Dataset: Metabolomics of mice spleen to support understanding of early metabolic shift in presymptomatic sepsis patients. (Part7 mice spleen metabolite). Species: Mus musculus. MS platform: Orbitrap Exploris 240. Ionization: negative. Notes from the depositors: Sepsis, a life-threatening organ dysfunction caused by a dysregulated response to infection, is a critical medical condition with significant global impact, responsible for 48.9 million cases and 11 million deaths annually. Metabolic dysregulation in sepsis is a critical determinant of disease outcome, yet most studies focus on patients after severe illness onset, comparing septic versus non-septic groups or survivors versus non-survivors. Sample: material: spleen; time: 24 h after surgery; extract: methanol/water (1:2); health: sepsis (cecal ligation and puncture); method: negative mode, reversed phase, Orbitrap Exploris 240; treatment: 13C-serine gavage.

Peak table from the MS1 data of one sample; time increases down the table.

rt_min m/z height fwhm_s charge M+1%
5.82 374.981 1.1e5 3 - -
5.82 385.010 1.0e5 3 - -
5.82 348.160 9.9e4 3 - -
5.82 316.152 9.3e4 3 - -
5.83 398.184 1.1e5 5 - -
5.83 226.120 1.1e5 3 - -
5.83 400.170 1.0e5 5 - -
5.83 323.998 9.3e4 3 - -
5.83 274.141 8.8e4 3 - -
5.84 332.031 4.4e5 3 1 12
5.84 286.177 3.9e5 5 1 13
5.84 402.178 2.4e5 3 1 23
5.84 355.987 2.0e5 3 - -
5.84 917.032 1.5e5 3 2 119
5.84 526.130 1.0e5 3 - -
5.84 398.155 9.4e4 3 - -
5.84 940.033 7.5e4 3 2 114
5.85 227.104 4.0e5 3 - -
5.85 366.016 3.9e5 3 - -
5.85 478.129 3.5e5 2 - -
5.85 859.417 3.3e5 3 1 46
5.85 389.240 2.2e5 2 - -
5.85 476.136 1.5e5 3 - -
5.85 437.240 1.4e5 3 - -
5.85 298.141 1.4e5 3 - -
5.85 344.183 1.3e5 2 - -
5.85 321.018 9.7e4 3 - -
5.85 536.158 8.6e4 3 - -
5.85 359.025 7.0e4 4 - -
5.86 423.225 5.5e5 3 1 29
5.86 678.269 4.7e5 3 - -
5.86 157.135 4.5e5 3 - -
5.86 202.122 4.3e5 3 - -
5.86 327.986 4.2e5 3 - -
5.86 342.052 3.5e5 3 1 15
5.86 269.112 2.8e5 3 - -
5.86 130.087 2.7e5 3 - -
5.86 486.294 2.5e5 3 1 32
5.86 500.178 2.2e5 2 - -
5.86 318.149 2.2e5 3 - -
5.86 459.176 1.9e5 3 - -
5.86 593.330 1.8e5 3 2 104
5.86 490.149 1.6e5 3 - -
5.86 317.094 1.6e5 4 - -
5.86 315.118 1.4e5 3 - -
5.86 290.013 1.3e5 4 - -
5.86 570.161 1.2e5 3 - -
5.86 342.167 9.9e4 4 - -
5.86 477.143 9.5e4 2 - -
5.86 458.980 8.3e4 3 - -
5.86 237.101 8.3e4 3 - -
5.86 575.182 8.3e4 3 - -
5.86 585.210 7.9e4 3 - -
5.86 414.034 7.1e4 4 - -
5.86 348.995 7.1e4 3 - -
5.86 337.100 7.1e4 4 - -
5.86 329.984 6.9e4 3 - -
5.88 291.021 5.2e5 3 - -
5.88 326.997 3.5e5 3 1 13
5.88 300.042 3.1e5 4 - -
5.88 425.239 3.0e5 3 - -
5.88 233.096 2.9e5 3 - -
5.88 446.980 1.9e5 4 - -
5.88 293.018 1.4e5 4 - -
5.88 227.121 1.2e5 3 - -
5.88 369.036 1.1e5 3 - -
5.88 305.081 9.7e4 3 - -
5.88 286.102 6.5e4 3 - -
5.88 305.045 6.2e4 4 - -
5.89 559.347 5.6e5 2 - -
5.89 522.156 5.2e5 2 1 20
5.89 688.310 3.6e5 3 1 37
5.89 504.304 1.8e5 3 - -
5.89 532.184 1.8e5 2 - -
5.89 960.547 8.6e4 3 2 105
5.90 463.278 5.5e5 3 - -
5.90 320.023 5.2e5 3 - -
5.90 345.128 4.8e5 3 - -
5.90 589.357 3.5e5 3 - -
5.90 357.214 3.0e5 3 - -
5.90 403.220 2.3e5 3 - -
5.90 338.149 1.7e5 3 - -
5.90 356.000 1.6e5 3 - -
5.90 321.031 1.3e5 3 - -
5.90 322.020 1.3e5 3 - -
5.90 416.165 1.2e5 3 - -
5.90 357.997 9.5e4 3 - -
5.90 299.123 8.8e4 3 - -
5.90 357.008 8.8e4 2 - -
5.90 534.315 6.5e4 4 - -
5.91 420.210 4.3e5 3 1 18
5.91 391.198 1.3e5 3 - -
5.91 846.376 1.2e5 3 - -
5.92 135.902 4.3e5 5 - -
5.92 136.910 2.6e5 11 - -
5.92 430.181 2.1e5 3 - -
5.92 215.868 2.0e5 4 - -
5.92 125.873 1.7e5 4 - -
5.92 352.164 1.7e5 3 - -
5.92 239.903 1.7e5 8 - -
5.92 170.871 1.7e5 6 - -
5.92 177.957 1.5e5 18 - -
5.92 424.007 1.5e5 3 - -
5.92 128.878 1.3e5 6 - -
5.92 229.874 1.3e5 5 - -
5.92 211.918 1.2e5 5 - -
5.92 172.868 1.2e5 7 - -
5.92 326.830 9.1e4 6 - -
5.92 307.856 8.9e4 15 - -
5.92 192.993 7.0e4 9 - -
5.92 197.902 6.6e4 5 - -
5.92 219.845 6.6e4 5 - -
5.92 193.877 6.5e4 5 - -
5.93 225.897 4.8e5 5 - -
5.93 126.881 2.1e5 6 - -
5.93 180.900 2.1e5 11 - -
5.93 227.895 1.5e5 6 - -
5.93 137.899 1.4e5 5 - -
5.93 217.866 1.2e5 4 - -
5.93 127.870 1.1e5 4 - -
5.93 258.916 7.2e4 7 - -
5.93 238.858 6.6e4 3 - -
5.93 732.288 6.2e4 3 - -
5.94 343.130 4.0e5 3 1 19
5.94 358.198 1.3e5 3 - -
5.94 875.427 1.3e5 3 - -
5.94 457.123 8.5e4 3 - -
5.94 456.030 6.9e4 3 - -
5.94 488.053 6.5e4 3 - -
5.95 548.207 5.1e5 2 1 35
5.95 276.102 4.9e5 3 - -
5.95 311.107 4.6e5 4 1 17
5.95 329.081 3.5e5 3 1 13
5.95 354.021 3.2e5 3 - -
5.95 319.052 2.6e5 3 - -
5.95 355.028 2.5e5 3 - -
5.95 356.018 2.3e5 3 - -
5.95 400.170 2.0e5 3 1 22
5.95 312.079 1.9e5 3 - -
5.95 343.149 1.8e5 3 1 15
5.95 357.025 1.6e5 3 - -
5.95 244.076 1.3e5 3 - -
5.95 475.011 1.3e5 3 - -
5.95 328.073 1.3e5 3 - -
5.95 370.084 1.2e5 3 - -
5.95 297.143 1.2e5 3 - -
5.95 949.476 1.1e5 3 1 51
5.95 230.153 1.0e5 3 - -
5.95 372.083 9.5e4 2 - -
5.95 321.049 7.8e4 3 - -
5.95 390.095 7.3e4 3 - -
5.95 365.131 7.0e4 3 - -
5.95 378.035 6.9e4 3 - -
5.95 314.076 6.3e4 3 - -
5.95 520.176 6.1e4 3 - -
5.96 516.341 3.6e5 3 - -
5.96 322.154 1.5e5 3 - -
5.96 332.183 1.2e5 3 - -
5.96 93.035 1.1e5 3 - -
5.96 727.343 8.5e4 5 1 50
5.96 265.133 6.3e4 3 - -
5.97 323.125 1.8e5 2 - -
5.97 380.194 1.7e5 3 - -
5.97 538.165 1.7e5 3 - -
5.97 328.188 1.4e5 3 - -
5.97 664.348 1.2e5 3 2 53
5.97 355.199 1.0e5 3 - -
5.97 422.193 8.9e4 3 - -
5.97 359.183 8.7e4 3 - -
5.97 431.287 8.0e4 3 - -
5.97 287.125 7.2e4 3 - -
5.97 412.220 6.7e4 3 - -
5.97 543.207 6.7e4 3 - -
5.98 358.047 2.8e5 3 - -
5.98 481.242 2.6e5 3 - -
5.98 519.268 2.3e5 2 - -
5.98 313.049 2.1e5 3 - -
5.98 663.265 2.0e5 3 - -
5.98 281.112 1.7e5 3 - -
5.98 349.026 1.6e5 3 - -
5.98 314.136 1.5e5 3 - -
5.98 334.189 1.2e5 3 - -
5.98 348.018 1.2e5 3 - -
5.98 359.055 9.2e4 3 - -
5.98 413.204 8.3e4 3 - -
5.98 582.290 6.9e4 3 - -
5.98 342.052 6.6e4 3 - -
5.98 336.120 6.4e4 3 - -
6.00 408.178 2.1e5 3 - -
6.00 444.196 1.8e5 3 1 14
6.00 721.307 1.2e5 3 1 45
6.00 868.914 7.4e4 2 - -
6.00 455.226 6.4e4 3 - -
6.01 130.087 2.6e5 2 - -
6.01 267.112 8.7e4 3 - -
6.02 267.081 4.5e5 3 - -
6.02 344.031 3.0e5 3 - -
6.02 345.039 2.7e5 3 - -
6.02 210.077 2.0e5 3 - -
6.02 335.011 1.4e5 3 - -
6.02 288.157 1.3e5 3 - -
6.02 343.995 1.0e5 17 - -
6.02 471.208 9.0e4 3 - -
6.02 576.326 8.2e4 2 - -
6.02 338.149 7.6e4 3 - -
6.02 413.027 7.1e4 3 - -
6.03 343.198 4.6e5 3 1 19
6.03 875.427 4.3e5 3 1 47
6.03 414.186 4.1e5 3 1 17
6.03 651.782 2.3e5 3 2 59
6.03 546.315 2.2e5 2 - -
6.03 336.170 2.1e5 3 - -
6.03 291.102 2.0e5 3 - -
6.03 267.096 2.0e5 3 - -
6.03 457.192 1.5e5 5 - -
6.03 183.114 1.4e5 3 - -
6.03 299.034 1.2e5 3 - -
6.03 582.192 1.1e5 3 - -
6.03 363.189 1.1e5 3 - -
6.03 628.829 9.2e4 3 - -
6.03 338.167 7.2e4 3 - -
6.04 464.265 3.8e5 3 1 16
6.04 491.284 2.2e5 3 1 24
6.04 474.294 2.1e5 3 1 23
6.04 542.281 2.1e5 3 1 26
6.04 240.135 2.0e5 3 - -
6.04 308.138 1.7e5 3 - -
6.04 422.118 1.3e5 3 - -
6.04 318.167 7.6e4 4 - -
6.04 386.154 7.4e4 3 - -
6.04 780.438 6.8e4 3 - -
6.05 594.760 5.0e5 3 2 68
6.05 332.014 4.5e5 3 - -
6.05 321.985 3.7e5 3 - -
6.05 648.354 3.1e5 3 2 75
6.05 319.098 2.9e5 3 - -
6.05 534.297 2.0e5 3 - -
6.05 428.288 1.5e5 3 - -
6.05 228.143 1.3e5 16 - -
6.05 323.982 1.2e5 3 - -
6.05 357.961 1.1e5 3 - -
6.05 371.230 1.0e5 3 - -
6.05 350.172 9.9e4 5 - -
6.05 359.958 8.4e4 3 - -
6.05 324.990 6.7e4 3 - -
6.06 527.255 4.6e5 3 - -
6.06 538.119 3.5e5 3 1 40
6.06 520.112 2.9e5 3 1 33
6.06 639.348 2.9e5 3 1 26
6.06 322.993 1.9e5 3 - -
6.06 357.214 1.6e5 3 - -
6.06 287.016 1.5e5 3 - -
6.06 461.244 1.5e5 4 1 22
6.06 328.019 1.4e5 3 - -
6.06 269.073 1.4e5 3 - -
6.06 333.021 1.2e5 3 - -
6.06 373.173 8.4e4 4 - -
6.06 353.029 8.2e4 3 - -
6.06 407.144 7.8e4 3 - -
6.06 296.092 6.7e4 3 - -
6.06 155.119 6.4e4 3 - -
6.07 350.021 4.2e5 3 - -
6.07 348.160 3.4e5 3 - -
6.07 102.949 3.2e5 16 - -
6.07 351.028 2.9e5 3 - -
6.07 556.126 2.3e5 3 - -
6.07 339.992 2.1e5 3 - -
6.07 581.321 1.7e5 3 - -
6.07 254.114 1.7e5 3 - -
6.07 680.879 1.7e5 3 - -
6.07 129.056 1.5e5 4 - -
6.07 340.999 1.5e5 3 - -
6.07 692.362 1.3e5 4 2 68
6.07 514.213 1.3e5 2 - -
6.07 947.522 1.3e5 3 2 110
6.07 750.427 1.1e5 3 - -
6.07 592.104 1.1e5 3 - -
6.07 530.258 1.0e5 3 - -
6.07 346.026 9.3e4 3 - -
6.07 375.969 8.9e4 3 - -
6.07 329.183 8.8e4 4 - -
6.07 277.101 7.6e4 3 - -
6.07 419.016 7.0e4 3 - -
6.07 422.193 6.9e4 3 - -
6.07 334.144 6.8e4 3 - -
6.07 376.976 6.5e4 3 - -
6.08 392.108 3.0e5 2 - -
6.08 581.256 2.6e5 3 1 46
6.08 378.040 1.9e5 3 - -
6.08 541.372 1.4e5 3 - -
6.08 344.183 1.3e5 3 - -
6.08 443.176 1.0e5 3 - -
6.08 800.406 8.4e4 2 - -
6.08 462.152 7.7e4 3 - -
6.08 523.970 7.2e4 3 - -
6.08 164.072 6.9e4 3 - -
6.08 258.146 6.7e4 5 - -
6.10 582.290 4.2e5 3 1 23
6.10 582.316 3.1e5 3 1 28
6.10 423.037 2.9e5 3 - -
6.10 272.162 2.6e5 3 - -
6.10 564.308 2.4e5 3 - -
6.10 741.359 2.0e5 3 1 38
6.10 316.188 2.0e5 2 - -
6.10 413.008 1.3e5 2 - -
6.10 428.252 1.1e5 3 - -
6.10 346.102 1.1e5 3 - -
6.10 304.134 1.0e5 3 - -
6.11 393.199 4.3e5 3 - -
6.11 376.188 3.7e5 6 - -
6.11 286.177 3.4e5 5 - -
6.11 475.126 2.2e5 3 1 22
6.11 430.128 1.7e5 3 - -
6.11 384.123 1.5e5 3 - -
6.11 277.065 1.5e5 3 - -
6.11 389.187 1.5e5 3 - -
6.11 302.172 1.3e5 3 - -
6.11 171.012 1.0e5 7 - -
6.12 560.367 5.5e5 3 - -
6.12 374.078 4.6e5 3 - -
6.12 357.251 4.3e5 3 - -
6.12 364.049 2.9e5 3 - -
6.12 465.097 2.1e5 3 - -
6.12 356.200 1.8e5 3 - -
6.12 669.400 1.6e5 3 - -
6.12 433.210 1.5e5 3 - -
6.12 329.081 1.4e5 6 - -
6.12 420.100 1.3e5 3 - -
6.12 489.293 1.3e5 2 - -
6.12 319.052 1.0e5 3 - -
6.12 558.237 7.8e4 3 - -
6.12 354.021 6.9e4 5 - -
6.12 355.028 6.6e4 4 - -
6.12 532.336 6.4e4 3 - -
6.13 406.050 5.5e5 3 - -
6.13 288.157 5.2e5 3 1 14
6.13 259.130 4.0e5 3 - -
6.13 396.022 2.6e5 4 - -
6.13 320.162 2.4e5 3 - -
6.13 355.199 6.4e4 6 - -
6.14 394.199 2.0e5 5 1 24
6.14 463.260 1.6e5 5 - -
6.14 308.125 1.4e5 3 - -
6.14 361.053 1.2e5 3 - -
6.14 550.292 9.2e4 3 - -
6.14 638.825 8.1e4 3 2 62
6.14 315.117 8.1e4 5 - -
6.15 358.198 5.4e5 3 1 14
6.15 405.027 4.2e5 3 1 22
6.15 274.120 3.8e5 3 - -
6.15 360.029 3.7e5 3 - -
6.15 374.097 3.6e5 3 - -
6.15 328.092 3.1e5 3 - -
6.15 414.186 2.2e5 3 - -
6.15 591.316 1.8e5 3 - -
6.15 394.998 1.4e5 3 - -
6.15 600.319 1.1e5 3 - -
6.15 375.083 1.1e5 5 - -
6.15 504.282 9.0e4 3 - -
6.15 402.056 7.9e4 3 - -
6.15 385.977 7.7e4 3 - -
6.15 377.192 7.7e4 5 - -
6.15 471.208 7.4e4 4 - -
6.16 629.316 5.1e5 3 1 32
6.16 464.165 4.9e5 3 - -
6.16 371.230 4.1e5 3 - -
6.16 386.149 3.9e5 3 - -
6.16 349.013 3.8e5 3 1 16
6.16 348.005 3.1e5 3 - -
6.16 396.178 3.0e5 3 - -
6.16 416.194 2.6e5 3 - -
6.16 245.114 2.5e5 3 - -
6.16 413.168 2.4e5 3 - -
6.16 378.167 2.4e5 3 - -
6.16 343.149 2.0e5 5 - -
6.16 611.284 1.9e5 2 - -
6.16 385.257 1.8e5 3 - -
6.16 485.223 1.7e5 3 - -
6.16 364.188 1.7e5 3 - -
6.16 507.098 1.5e5 3 - -
6.16 271.070 1.4e5 3 - -
6.16 457.304 1.4e5 3 - -
6.16 370.084 1.4e5 3 - -
6.16 563.111 1.3e5 3 - -
6.16 431.288 1.3e5 5 - -
6.16 659.322 1.2e5 3 2 60
6.16 407.207 1.2e5 3 - -
6.16 390.016 1.2e5 3 - -
6.16 338.984 1.2e5 3 - -
6.16 230.153 1.0e5 3 - -
6.16 349.151 9.0e4 3 - -
6.16 500.309 8.2e4 3 - -
6.16 318.148 7.6e4 6 - -
6.16 185.166 6.9e4 3 - -
6.16 205.035 6.8e4 4 - -
6.16 394.010 6.8e4 3 - -
6.17 346.209 3.8e5 3 - -
6.17 300.204 2.6e5 3 - -
6.17 403.183 2.5e5 3 - -
6.17 372.214 2.3e5 3 - -
